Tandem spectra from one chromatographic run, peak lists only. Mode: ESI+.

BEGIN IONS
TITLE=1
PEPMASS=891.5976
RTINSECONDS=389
891.5988 999
889.6014 57
184.0543 32
888.5656 21
888.6215 14
762.5134 11
887.5941 10
573.4872 9
133.0775 9
443.2775 8
411.3155 7
435.2785 6
479.1970 6
574.5048 6
493.3468 6
832.5999 6
153.1059 6
379.2882 6
END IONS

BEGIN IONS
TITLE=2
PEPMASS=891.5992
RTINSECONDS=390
891.5974 999
889.6313 50
888.6178 16
184.0541 16
762.5249 10
125.0706 8
135.0560 7
889.5085 7
573.4954 7
491.3751 6
121.0750 6
301.2080 5
END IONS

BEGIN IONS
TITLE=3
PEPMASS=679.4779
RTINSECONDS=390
679.4759 999
353.2206 233
349.2262 114
354.2245 43
350.2296 28
677.4609 18
676.5081 17
END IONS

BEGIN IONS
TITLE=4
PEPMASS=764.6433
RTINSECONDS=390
764.6424 999
481.2890 716
482.2956 443
317.2340 363
502.4074 256
762.6273 229
498.3758 141
236.1342 125
761.5379 100
184.0536 76
503.4104 75
500.3882 68
499.3809 67
318.2365 66
483.2977 64
761.4719 64
480.3658 63
762.5402 55
END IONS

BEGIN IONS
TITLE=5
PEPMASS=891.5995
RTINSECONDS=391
891.5991 999
889.6133 45
184.0549 26
888.5996 14
762.5182 11
763.5375 8
887.6024 8
847.5822 7
573.4931 7
466.3334 7
285.2097 7
135.0571 6
465.3347 6
133.0789 6
147.0941 5
806.5453 5
848.5831 5
END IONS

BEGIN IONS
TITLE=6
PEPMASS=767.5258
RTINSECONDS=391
764.6432 999
765.6467 545
481.2895 457
502.4087 290
482.2943 229
767.5246 194
317.2350 133
498.3755 130
503.4091 114
750.5912 103
236.1337 92
479.2731 86
765.5352 68
764.5502 53
500.3897 50
732.5826 50
480.2799 49
480.3644 47
END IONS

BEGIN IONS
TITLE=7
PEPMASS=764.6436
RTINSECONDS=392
764.6442 999
502.4066 250
762.6276 213
481.2892 147
498.3760 137
236.1334 106
503.4135 83
761.4661 75
482.2936 65
500.3911 59
317.2349 57
761.5397 55
499.3793 54
459.2312 50
750.5894 47
184.0518 44
479.2720 43
480.3667 40
END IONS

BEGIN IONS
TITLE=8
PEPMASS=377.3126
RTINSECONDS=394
157.0793 999
377.3119 823
159.0951 609
158.0831 147
149.1098 140
142.0540 112
375.2952 105
197.1142 97
171.0955 97
160.0988 91
252.1725 91
251.1638 80
253.1785 60
107.0586 59
121.0754 59
183.0968 58
69.0380 58
250.1559 57
END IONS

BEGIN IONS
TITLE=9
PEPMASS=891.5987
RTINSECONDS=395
891.5982 999
889.6126 68
184.0540 56
889.5474 40
888.6069 40
105.0413 16
145.0769 14
762.5266 14
459.3176 13
461.3581 12
467.2915 12
147.0918 12
887.6353 12
146.9579 11
135.0904 11
151.0875 11
887.5848 11
463.2981 11
END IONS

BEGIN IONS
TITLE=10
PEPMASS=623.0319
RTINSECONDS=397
623.0303 999
540.0035 769
558.0191 262
477.9870 242
475.9904 208
393.9654 191
415.9650 144
455.9837 143
413.9715 114
621.4377 105
541.0065 97
331.9427 73
457.9800 70
351.9530 51
559.0160 50
353.9464 48
620.4421 47
333.9381 42
END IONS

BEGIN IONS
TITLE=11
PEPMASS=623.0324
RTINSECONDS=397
623.0313 999
540.0051 821
477.9861 319
558.0162 230
475.9888 180
455.9871 160
393.9615 152
413.9716 119
415.9655 112
621.4473 104
331.9442 87
541.0093 67
351.9491 65
457.9798 59
620.4489 47
289.9312 44
291.9256 43
478.9756 40
END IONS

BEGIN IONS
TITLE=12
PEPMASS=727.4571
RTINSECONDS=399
727.4575 999
425.2214 468
325.2035 339
140.9928 321
443.2356 305
573.4844 262
287.2237 183
699.4209 179
269.2126 165
293.2008 163
725.4456 161
629.4728 158
725.5222 154
167.0504 152
407.2161 151
426.2274 134
123.0930 130
409.2296 126
END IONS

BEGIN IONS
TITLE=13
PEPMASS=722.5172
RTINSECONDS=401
722.5200 999
621.4833 28
599.5012 23
719.4645 22
719.5106 16
622.4921 14
184.0522 12
600.5056 10
720.4778 9
120.9411 9
720.5369 8
269.2134 8
496.3173 7
460.3595 6
109.0742 5
292.2119 5
623.4987 5
END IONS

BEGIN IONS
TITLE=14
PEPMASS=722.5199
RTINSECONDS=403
722.5196 999
621.4868 7
496.3170 5
599.5062 5
END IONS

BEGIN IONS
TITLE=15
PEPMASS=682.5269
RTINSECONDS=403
276.2552 999
262.2387 356
277.2579 226
502.4583 187
259.2264 162
294.2681 125
244.2110 103
503.4596 99
504.4719 99
682.5233 87
263.2408 84
340.2768 83
520.4693 75
147.0930 68
285.2072 56
310.2633 56
245.2146 54
505.4737 51
END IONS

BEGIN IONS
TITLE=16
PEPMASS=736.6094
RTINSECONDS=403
736.6115 999
474.3752 410
236.1364 162
498.3752 125
475.3771 93
734.6010 68
456.3618 61
733.5037 56
500.3908 48
499.3793 45
734.4939 45
574.4899 44
184.0544 42
599.5024 41
575.5012 40
480.3655 39
269.2141 34
617.4535 33
END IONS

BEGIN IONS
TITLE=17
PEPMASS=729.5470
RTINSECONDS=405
727.4630 999
589.4812 897
277.2023 451
573.4829 399
629.4782 371
617.4559 356
443.2319 339
135.0923 300
590.4833 289
167.0490 275
147.0944 270
293.2011 250
595.4689 245
715.4254 219
699.4277 192
322.1172 191
574.4892 186
184.0546 179
END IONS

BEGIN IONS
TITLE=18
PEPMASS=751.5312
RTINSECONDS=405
463.2780 999
464.2839 674
749.5273 545
751.5234 500
748.4847 435
269.2133 382
748.5482 363
732.5785 352
187.0197 341
653.4705 326
651.4631 221
615.4928 212
654.4769 206
285.2042 201
184.0549 195
733.5862 181
167.0481 166
460.3582 149
END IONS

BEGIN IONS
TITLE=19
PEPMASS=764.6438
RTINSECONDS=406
764.6440 999
502.4077 306
498.3761 159
236.1343 118
503.4112 110
481.2887 77
762.6256 75
484.3964 47
480.3640 46
499.3772 42
184.0537 34
761.4655 33
500.3901 31
459.2300 30
762.4759 29
474.3747 25
144.0788 24
341.1975 20
END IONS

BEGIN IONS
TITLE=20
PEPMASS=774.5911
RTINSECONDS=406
756.5799 999
757.5829 655
496.3600 284
758.5933 174
184.0533 126
573.4860 111
771.5356 106
497.3659 91
236.1347 74
478.3522 73
498.3746 57
772.5386 54
END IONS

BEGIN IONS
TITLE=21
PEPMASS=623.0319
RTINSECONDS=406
623.0308 999
540.0040 978
477.9844 267
558.0167 245
475.9892 192
393.9644 185
455.9854 158
413.9726 127
415.9673 98
331.9445 88
541.0057 85
621.4365 83
351.9518 66
289.9314 60
457.9749 49
352.9432 48
395.9613 46
END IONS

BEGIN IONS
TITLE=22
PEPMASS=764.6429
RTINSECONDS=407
764.6429 999
502.4076 307
498.3770 133
236.1341 128
503.4117 78
762.6253 53
499.3797 51
480.3649 48
500.3896 44
484.3974 33
481.2877 24
184.0540 23
474.3770 22
504.4134 21
750.5874 21
761.5358 21
761.4723 18
732.5768 17
END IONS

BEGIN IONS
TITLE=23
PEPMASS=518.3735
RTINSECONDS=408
361.1838 999
417.2497 397
305.1183 265
362.1877 227
473.3136 172
418.2513 159
184.0535 78
474.3217 61
249.0550 54
516.2668 48
306.1227 43
363.1869 42
END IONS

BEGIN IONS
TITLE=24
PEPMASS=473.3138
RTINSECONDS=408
361.1833 999
305.1176 857
249.0536 405
362.1868 256
236.1352 220
417.2494 212
473.3188 168
306.1197 143
471.3359 125
418.2563 93
121.0749 71
173.1107 67
135.0930 58
154.9904 56
105.0407 55
209.0567 51
456.3616 50
132.0771 49
END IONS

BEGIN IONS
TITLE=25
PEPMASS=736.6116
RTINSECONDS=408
736.6105 999
474.3743 432
236.1354 139
498.3751 110
475.3757 105
733.5414 92
734.5973 91
733.5005 79
617.4557 60
575.5020 60
456.3641 59
734.5273 54
619.4678 53
480.3638 43
499.3801 40
599.4997 39
500.3924 38
618.4657 35
END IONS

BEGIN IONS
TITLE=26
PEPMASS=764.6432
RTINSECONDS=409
764.6436 999
502.4072 280
498.3754 124
503.4096 101
236.1338 92
499.3781 52
762.6276 47
480.3630 40
484.3977 32
184.0539 21
144.0804 21
500.3907 20
485.3970 15
313.2628 15
504.4143 14
481.3690 13
761.5056 13
762.5387 13
END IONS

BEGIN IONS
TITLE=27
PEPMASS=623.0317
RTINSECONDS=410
623.0316 999
540.0034 905
477.9855 353
558.0161 271
393.9621 213
443.2339 194
455.9819 182
475.9911 152
325.2054 132
415.9633 107
351.9520 104
331.9409 99
579.3600 92
541.0060 90
413.9712 89
621.4573 79
415.2035 68
140.9929 64
END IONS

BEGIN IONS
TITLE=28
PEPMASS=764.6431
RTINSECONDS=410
764.6427 999
502.4073 310
498.3751 137
236.1344 118
503.4113 97
762.6257 52
484.3960 44
480.3649 42
499.3779 42
500.3851 33
184.0551 24
481.3640 22
313.2652 20
481.2876 20
761.5269 19
485.3995 16
335.2452 15
761.6126 14
END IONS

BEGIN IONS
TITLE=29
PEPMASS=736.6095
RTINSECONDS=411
736.6119 999
474.3756 508
733.5428 172
475.3789 151
236.1346 138
498.3779 106
733.4909 105
734.5907 101
734.5392 86
575.5018 85
456.3622 68
480.3629 51
619.4666 49
269.2109 45
194.0852 44
163.9863 42
500.3931 40
716.5487 40
END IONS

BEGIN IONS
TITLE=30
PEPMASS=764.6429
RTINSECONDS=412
764.6429 999
502.4083 319
498.3760 165
236.1344 120
503.4095 100
762.6271 56
499.3787 43
484.3971 40
480.3676 37
481.2877 35
500.3888 24
504.4112 21
750.5912 19
485.3982 18
184.0513 18
474.3763 17
237.1383 16
162.0928 14
END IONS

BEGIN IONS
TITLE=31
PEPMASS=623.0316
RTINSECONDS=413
623.0321 999
540.0034 717
477.9868 248
558.0139 240
475.9927 196
393.9643 136
455.9830 132
413.9706 127
331.9433 108
415.9662 93
621.4060 82
541.0082 78
621.4481 71
457.9797 54
373.9557 47
351.9554 43
289.9284 40
291.9278 37
END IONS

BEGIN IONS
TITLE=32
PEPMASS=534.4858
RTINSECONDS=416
375.2014 999
431.2668 515
365.0970 419
276.2563 383
376.2032 246
282.2648 219
487.3291 183
432.2681 173
319.1331 140
531.3934 119
488.3355 92
366.1031 91
262.2367 88
406.4032 85
122.0725 56
105.0453 54
247.2282 54
263.0647 52
END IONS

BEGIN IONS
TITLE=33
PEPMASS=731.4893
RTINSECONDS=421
619.4695 999
443.2354 918
597.4854 764
731.4885 381
444.2379 363
717.4492 358
325.2028 344
598.4903 298
140.9921 296
620.4722 235
474.3755 208
729.4713 198
635.4671 192
167.0489 191
728.4515 176
575.5004 173
415.2037 173
637.4798 157
END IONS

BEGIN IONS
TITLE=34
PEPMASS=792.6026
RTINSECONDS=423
774.5892 999
758.5955 931
775.5945 522
498.3771 493
236.1345 433
759.6024 378
512.3564 368
790.5823 301
703.5114 296
704.5159 247
184.0535 241
499.3795 229
789.6458 207
792.6006 198
494.3413 172
790.6567 170
776.5976 147
369.2304 129
END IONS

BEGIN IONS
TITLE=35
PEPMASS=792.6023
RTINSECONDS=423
774.5910 999
498.3744 709
758.5956 707
236.1336 539
775.5929 476
703.5157 355
759.5998 338
792.6017 308
512.3592 303
790.5787 257
499.3774 247
184.0538 235
704.5170 206
790.6520 189
335.2495 164
776.5966 152
496.3554 150
789.6572 143
END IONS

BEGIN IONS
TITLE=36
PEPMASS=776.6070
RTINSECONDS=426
758.5942 999
759.5985 509
496.3619 194
184.0537 181
498.3753 153
760.6031 141
276.2561 98
774.5559 79
497.3621 66
236.1333 55
530.4902 55
499.3820 51
773.5734 49
END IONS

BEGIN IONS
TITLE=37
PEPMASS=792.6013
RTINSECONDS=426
276.2557 999
774.5903 843
758.5935 651
498.3756 631
530.4903 562
775.5941 534
759.5986 356
548.5025 330
236.1348 329
184.0532 311
703.5159 279
710.5615 276
259.2289 270
531.4954 269
790.5801 251
792.6013 249
549.5054 206
704.5223 203
END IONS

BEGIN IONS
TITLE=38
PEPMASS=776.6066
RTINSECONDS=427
758.5959 999
759.5987 503
496.3593 228
498.3760 135
276.2547 115
760.6005 111
184.0538 100
530.4895 66
236.1331 57
548.5045 56
497.3644 52
480.3639 47
710.5622 43
773.5750 41
499.3783 40
END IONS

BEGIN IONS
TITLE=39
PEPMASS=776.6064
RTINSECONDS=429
758.5941 999
759.5986 576
496.3601 213
760.6030 138
498.3755 132
184.0533 119
497.3646 74
236.1331 57
774.5530 52
499.3775 45
END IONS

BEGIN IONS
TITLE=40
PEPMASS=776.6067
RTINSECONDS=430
758.5958 999
759.5993 519
496.3601 194
498.3763 163
760.6006 136
184.0538 99
236.1338 69
497.3649 51
499.3781 49
END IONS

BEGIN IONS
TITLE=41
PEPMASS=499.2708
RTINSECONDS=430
236.1337 999
499.2726 548
497.3700 134
237.1403 127
497.2951 120
105.0431 111
365.0923 106
123.0185 94
496.3516 89
480.3721 84
179.0481 61
255.1070 61
497.2548 61
181.0598 55
376.2907 48
194.0936 48
123.0912 44
176.0850 43
END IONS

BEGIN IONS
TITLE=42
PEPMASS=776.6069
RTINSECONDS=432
758.5954 999
759.5997 512
496.3600 218
498.3751 189
760.6016 126
184.0540 95
236.1339 81
497.3635 65
499.3778 53
END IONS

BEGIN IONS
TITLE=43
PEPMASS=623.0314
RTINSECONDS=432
623.0324 999
540.0031 818
558.0168 262
477.9868 261
475.9873 252
455.9829 196
393.9619 145
413.9669 135
621.4415 98
351.9506 98
541.0042 97
331.9457 80
415.9676 74
620.4333 59
365.0964 58
125.9665 52
309.9419 51
457.9815 44
END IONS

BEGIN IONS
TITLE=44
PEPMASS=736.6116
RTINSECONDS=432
736.6124 999
474.3733 511
595.4710 360
635.4635 325
236.1335 156
597.4835 151
636.4676 142
475.3771 133
498.3718 131
596.4722 127
619.4692 120
734.5941 120
317.2376 117
637.4764 117
163.9856 114
575.4976 112
734.5372 98
733.5576 93
END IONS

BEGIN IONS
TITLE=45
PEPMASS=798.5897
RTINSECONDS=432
711.5193 999
798.5886 791
712.5202 615
184.0533 458
795.5564 172
695.5288 134
365.0958 120
713.5218 118
739.5138 115
796.5643 100
696.5234 80
613.4783 58
124.0138 54
738.5525 54
109.0751 54
223.0821 52
97.0372 52
269.2199 51
END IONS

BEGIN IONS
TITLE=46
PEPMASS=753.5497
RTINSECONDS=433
481.2882 999
482.2939 791
753.5549 631
317.2341 588
750.5507 298
483.2990 205
463.2751 190
751.5519 189
464.2831 111
187.0193 97
184.0529 81
750.6223 80
318.2372 79
599.5052 77
736.5758 63
732.5784 49
484.2994 46
653.4705 44
END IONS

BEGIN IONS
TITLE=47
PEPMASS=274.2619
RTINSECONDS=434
274.2604 999
256.2505 206
88.0452 115
102.0609 69
257.2593 61
230.2387 50
255.2389 48
100.0509 43
106.0583 41
END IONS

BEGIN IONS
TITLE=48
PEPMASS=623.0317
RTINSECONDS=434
623.0311 999
540.0037 974
477.9833 276
558.0157 251
413.9701 245
455.9869 169
415.9680 164
393.9592 161
475.9885 143
541.0053 122
331.9451 113
365.0997 97
621.4453 86
351.9494 81
478.9886 71
289.9301 67
457.9784 57
105.0427 52
END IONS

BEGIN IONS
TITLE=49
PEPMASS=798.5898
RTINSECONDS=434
711.5195 999
712.5225 563
798.5898 532
184.0535 484
695.5247 158
796.5516 134
713.5264 128
795.5573 95
795.6028 92
696.5346 83
613.4748 77
739.5134 61
740.5172 58
457.2253 47
365.0985 43
655.4996 41
185.0589 40
END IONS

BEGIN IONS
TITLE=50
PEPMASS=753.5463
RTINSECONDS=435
463.2773 999
753.5446 842
750.5476 826
481.2906 753
464.2835 720
482.2960 675
751.5504 650
317.2362 605
599.5040 568
751.6088 391
720.5836 368
184.0536 350
732.5821 322
736.5773 273
465.2875 264
479.2779 239
460.3600 225
315.2202 223
END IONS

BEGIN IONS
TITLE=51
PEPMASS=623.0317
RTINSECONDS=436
623.0327 999
540.0043 822
477.9884 291
558.0162 284
475.9933 156
393.9608 148
455.9824 136
413.9689 131
415.9687 110
541.0060 95
331.9419 93
621.4148 73
395.9598 63
365.0978 62
621.4657 59
310.2979 54
351.9487 53
290.9135 47
END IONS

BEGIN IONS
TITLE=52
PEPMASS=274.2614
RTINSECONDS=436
274.2609 999
256.2501 156
105.0432 118
102.0646 102
191.0651 94
106.0593 82
88.0474 65
272.1259 55
254.2346 54
272.3057 35
END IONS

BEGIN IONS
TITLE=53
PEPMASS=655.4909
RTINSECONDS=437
655.4908 999
653.4716 688
282.2673 287
638.6114 184
264.2532 117
300.2802 87
269.2176 76
319.2130 72
283.2733 70
375.2454 69
653.3478 69
270.2122 62
620.5950 60
411.3495 57
639.6088 57
356.3411 55
652.4581 55
317.1964 48
END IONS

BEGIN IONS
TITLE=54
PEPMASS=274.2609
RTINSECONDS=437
274.2610 999
117.0441 117
256.2466 105
106.0600 91
105.0444 85
130.0987 63
102.0636 53
70.0332 46
END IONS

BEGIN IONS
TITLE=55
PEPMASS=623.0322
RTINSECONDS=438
623.0297 999
540.0035 931
477.9873 343
558.0163 273
475.9886 187
331.9446 154
455.9802 136
393.9644 119
621.4508 101
395.9568 86
413.9749 82
415.9683 75
541.0047 69
351.9474 63
289.9286 61
411.9795 50
269.9190 48
287.9388 45
END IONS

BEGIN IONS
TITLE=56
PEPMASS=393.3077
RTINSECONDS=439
268.1684 999
393.3077 643
269.1727 236
253.1459 157
183.0979 68
197.1141 62
227.1261 59
267.1596 57
173.0771 50
195.0982 49
199.0923 49
209.1128 47
224.1401 46
254.1480 41
END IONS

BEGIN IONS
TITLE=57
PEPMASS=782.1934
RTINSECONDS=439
184.0545 999
782.1935 455
760.6028 352
699.5545 192
761.6047 134
779.5552 106
732.5841 88
95.0578 66
700.5599 63
599.4994 57
780.5521 53
500.3821 52
474.3763 46
499.3815 44
355.0599 44
498.3688 42
END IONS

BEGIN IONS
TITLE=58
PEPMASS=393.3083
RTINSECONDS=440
268.1686 999
393.3071 372
253.1440 243
269.1719 230
267.1599 92
183.0973 75
224.1377 73
109.0737 66
209.1150 57
211.1318 55
195.0966 55
241.1435 51
227.1272 49
69.0373 47
391.2039 46
105.0422 42
214.1190 42
171.0972 41
END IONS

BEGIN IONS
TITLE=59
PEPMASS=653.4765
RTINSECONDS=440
653.4778 999
317.1987 256
282.2679 85
373.2277 75
638.6084 63
318.2022 57
264.2552 46
300.2799 37
269.2151 34
310.3040 33
639.6108 32
337.2613 30
365.1021 23
650.4794 22
374.2343 22
620.5920 22
225.1462 21
651.4855 20
END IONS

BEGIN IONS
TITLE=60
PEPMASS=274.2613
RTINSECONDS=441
274.2609 999
191.0671 147
256.2462 142
254.2340 91
106.0591 86
105.0424 84
91.0257 83
88.0454 81
84.0520 69
230.2300 68
233.1252 66
272.1380 66
257.2581 62
70.0316 49
212.2189 48
230.1208 45
272.1910 44
102.0583 42
END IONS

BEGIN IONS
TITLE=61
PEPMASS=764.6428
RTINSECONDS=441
764.6423 999
502.4062 327
498.3755 138
503.4102 106
236.1342 93
499.3789 51
762.6225 44
484.3940 42
480.3676 36
761.5756 28
365.0966 24
761.5256 20
144.0784 20
500.3875 18
162.0905 17
504.4117 14
481.3664 14
497.2883 13
END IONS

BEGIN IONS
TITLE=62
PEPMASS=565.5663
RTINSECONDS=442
282.2667 999
310.2998 964
311.3015 257
299.2943 214
281.2829 209
309.3153 189
283.2697 165
327.3275 114
300.2964 51
565.5629 51
365.0937 44
END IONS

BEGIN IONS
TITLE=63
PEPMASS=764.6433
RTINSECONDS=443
764.6429 999
502.4063 269
498.3772 111
236.1332 101
503.4096 90
762.6284 47
480.3672 45
484.3978 39
499.3774 39
761.6071 30
365.0982 24
504.4152 17
500.3860 17
761.5295 16
237.1348 14
748.5796 13
762.5098 13
END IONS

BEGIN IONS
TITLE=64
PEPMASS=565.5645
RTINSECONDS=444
310.2999 999
282.2666 900
327.3262 254
311.3026 250
299.2941 228
283.2698 178
309.3156 176
281.2814 170
565.5665 71
328.3299 55
END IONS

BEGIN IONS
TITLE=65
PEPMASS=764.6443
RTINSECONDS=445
764.6423 999
502.4070 290
498.3732 147
236.1342 93
503.4118 91
484.3995 44
762.6271 42
480.3607 31
499.3786 31
761.6057 26
365.0956 24
144.0793 19
500.3854 15
474.3760 15
761.4950 14
504.4182 13
162.0906 13
481.3717 12
END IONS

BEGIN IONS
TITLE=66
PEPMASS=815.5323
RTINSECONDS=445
815.5311 999
535.2834 184
639.4968 47
338.2675 45
536.2857 44
337.2607 18
537.2877 18
184.0565 17
640.4946 16
507.3000 14
122.0700 13
813.5974 12
599.5062 12
105.0432 11
813.6493 11
812.5506 10
147.0945 9
601.5061 9
END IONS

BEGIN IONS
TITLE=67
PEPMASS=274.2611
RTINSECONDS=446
274.2607 999
256.2478 171
106.0600 105
254.2331 75
218.0892 60
230.1200 56
102.0655 54
272.1362 50
105.0408 49
70.0335 48
217.0795 45
151.0643 42
148.0650 40
88.0494 38
END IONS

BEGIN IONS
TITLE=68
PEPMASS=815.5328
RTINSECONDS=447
815.5318 999
535.2872 239
536.2901 70
639.4954 54
337.2635 52
813.6287 37
184.0563 28
365.0964 25
813.5609 23
338.2637 21
339.2743 19
573.4854 18
132.0796 17
507.2822 16
601.5146 15
197.0625 14
118.0613 14
599.4998 13
END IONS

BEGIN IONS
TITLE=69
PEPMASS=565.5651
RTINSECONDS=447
310.2997 999
282.2667 933
311.3029 351
281.2824 247
283.2679 224
299.2947 221
327.3284 219
309.3138 193
565.5663 75
365.0991 64
312.3057 59
563.3585 47
328.3378 46
END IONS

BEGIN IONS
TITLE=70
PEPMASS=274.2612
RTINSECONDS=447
274.2608 999
256.2475 102
106.0583 76
88.0473 68
230.1231 61
102.0639 55
254.2414 47
218.0931 42
205.0814 38
84.0510 35
115.0278 31
70.0323 31
END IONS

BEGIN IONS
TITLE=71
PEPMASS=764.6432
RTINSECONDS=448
764.6424 999
502.4074 333
498.3730 145
236.1350 110
503.4091 109
480.3644 75
762.6265 59
484.3936 57
499.3792 47
761.6113 46
365.0949 36
504.4141 32
144.0790 28
485.3988 23
500.3860 22
269.2175 21
762.5682 20
481.3692 20
END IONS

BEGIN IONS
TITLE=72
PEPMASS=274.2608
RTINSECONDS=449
274.2609 999
256.2464 292
106.0597 112
254.2359 108
218.0922 88
272.1367 79
88.0482 70
230.1220 65
102.0634 49
END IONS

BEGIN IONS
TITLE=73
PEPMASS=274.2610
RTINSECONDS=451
274.2600 999
256.2495 183
88.0462 66
191.0646 54
203.0698 53
218.0892 48
117.0438 41
91.0252 38
272.2203 38
212.2168 32
257.2571 32
205.0830 31
END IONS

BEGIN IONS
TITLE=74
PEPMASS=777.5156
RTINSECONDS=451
777.5163 999
535.2851 125
758.5953 103
774.5940 90
497.2667 87
775.5958 59
759.6031 49
184.0543 45
498.3754 44
601.4792 43
536.2875 36
498.2741 22
602.4863 20
338.2653 20
236.1313 19
299.2451 16
337.2617 16
496.3588 15
END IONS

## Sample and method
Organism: Cortinarius cacaocolor
Acquired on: impact HD
Extract: methanol
Material: mushroom fruiting body tissue
Setting: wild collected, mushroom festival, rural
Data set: Mount Pisgah Mushrooms 2019 Samples
Tags: Mushrooms, Mount Pisgah
